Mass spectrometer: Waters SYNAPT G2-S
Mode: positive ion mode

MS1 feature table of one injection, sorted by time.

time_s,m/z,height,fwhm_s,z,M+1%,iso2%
1449,950.096,3.3e2,2,-,-,-
1449,892.520,2.3e2,5,-,-,-
1449,327.906,2.2e2,6,-,-,-
1450,339.924,3.8e2,2,3,60,-
1450,914.165,2.4e2,2,-,-,-
1450,331.708,2.2e2,10,-,-,-
1450,514.284,3.4e2,2,-,-,-
1450,570.447,3.0e2,6,-,-,-
1450,600.454,2.6e2,5,-,-,-
1450,338.351,2.5e2,8,-,-,-
1451,452.564,3.3e2,1,-,-,-
1451,335.335,4.0e2,4,-,-,-
1451,886.132,3.1e2,3,1,69,-
1451,543.299,3.1e2,2,-,-,-
1451,614.472,2.7e2,3,-,-,-
1451,262.975,3.4e2,4,-,-,-
1451,351.898,3.3e2,1,-,-,-
1451,956.107,2.9e2,5,-,-,-
1451,504.417,2.3e2,2,-,-,-
1451,369.235,2.2e2,2,-,-,-
1451,824.129,3.8e2,3,-,-,-
1451,337.280,3.7e2,3,-,-,-
1451,320.562,2.7e2,2,-,-,-
1451,463.298,2.4e2,2,-,-,-
1451,512.401,2.0e2,4,-,-,-
1452,394.307,4.0e2,4,-,-,-
1452,338.962,3.2e2,2,-,-,-
1452,163.071,3.0e2,2,-,-,-
1452,559.320,2.2e2,3,-,-,-
1452,125.105,2.6e2,2,-,-,-
1452,328.235,2.0e2,3,-,-,-
1453,171.146,3.8e2,4,-,-,-
1453,301.280,2.1e2,2,-,-,-
1453,533.251,2.7e2,3,-,-,-
1453,910.128,2.1e2,3,-,-,-
1453,513.231,2.0e2,8,-,-,-
1453,314.874,4.3e2,5,-,-,-
1453,889.149,3.0e2,3,-,-,-
1453,1024.596,2.2e2,2,-,-,-
1453,352.232,3.1e2,3,-,-,-
1453,343.218,2.5e2,4,-,-,-
1453,325.209,3.3e2,2,-,-,-
1453,435.333,2.7e2,6,-,-,-
1453,139.121,2.4e2,3,-,-,-
1454,320.566,3.8e2,2,-,-,-
1454,1068.626,3.2e2,1,-,-,-
1454,447.262,3.0e2,1,-,-,-
1454,761.498,2.7e2,3,-,-,-
1454,143.115,2.2e2,9,-,-,-
1454,286.331,3.9e2,2,-,-,-
1454,309.319,3.3e2,12,-,-,-
1454,338.354,2.5e2,2,-,-,-
1454,258.273,2.1e2,4,-,-,-
1454,443.283,3.2e2,1,-,-,-
1454,327.368,3.2e2,2,-,-,-
1454,768.107,3.0e2,5,-,-,-
1455,980.573,2.6e2,12,-,-,-
1455,291.215,4.1e2,3,-,-,-
1455,448.244,3.1e2,4,-,-,-
1455,308.703,2.6e2,2,-,-,-
1455,444.293,2.3e2,3,-,-,-
1455,972.071,2.2e2,2,1,55,-
1455,886.157,3.7e2,2,-,-,-
1455,304.293,2.2e2,4,-,-,-
1455,851.146,3.6e2,7,-,-,-
1455,378.286,2.6e2,4,-,-,-
1455,1112.646,2.4e2,5,-,-,-
1455,908.122,2.3e2,2,-,-,-
1455,869.184,2.3e2,3,-,-,-
1455,351.896,4.2e2,3,-,-,-
1455,950.079,3.9e2,2,1,63,-
1455,386.740,3.1e2,4,-,-,-
1455,956.109,2.7e2,10,-,-,-
1456,910.131,2.3e2,2,-,-,-
1456,315.561,2.2e2,2,-,-,-
1456,338.355,2.2e2,3,-,-,-
1456,905.118,2.1e2,1,-,-,-
1456,964.248,2.1e2,7,-,-,-
1456,283.214,2.9e2,9,-,-,-
1456,894.112,2.3e2,7,-,-,-
1456,150.110,2.1e2,4,-,-,-
1456,305.558,3.0e2,11,-,-,-
1457,342.910,3.5e2,2,-,-,-
1457,825.135,2.5e2,1,-,-,-
1457,319.234,2.2e2,2,-,-,-
1457,532.750,2.1e2,4,-,-,-
1457,240.228,2.6e2,4,-,-,-
1457,839.137,2.6e2,2,-,-,-
1457,934.140,2.5e2,4,-,-,-
1457,972.072,2.2e2,4,-,-,-
1458,1113.651,2.7e2,2,-,-,-
1458,342.712,2.2e2,8,-,-,-
1458,399.349,3.1e2,7,-,-,-
1458,283.208,3.2e2,5,-,-,-
1458,283.545,2.9e2,5,-,-,-
1458,331.211,2.9e2,3,-,-,-
1458,479.360,2.6e2,4,-,-,-
1459,850.135,3.8e2,4,-,-,-
1459,513.300,3.7e2,2,-,-,-
1459,448.247,3.6e2,5,-,-,-
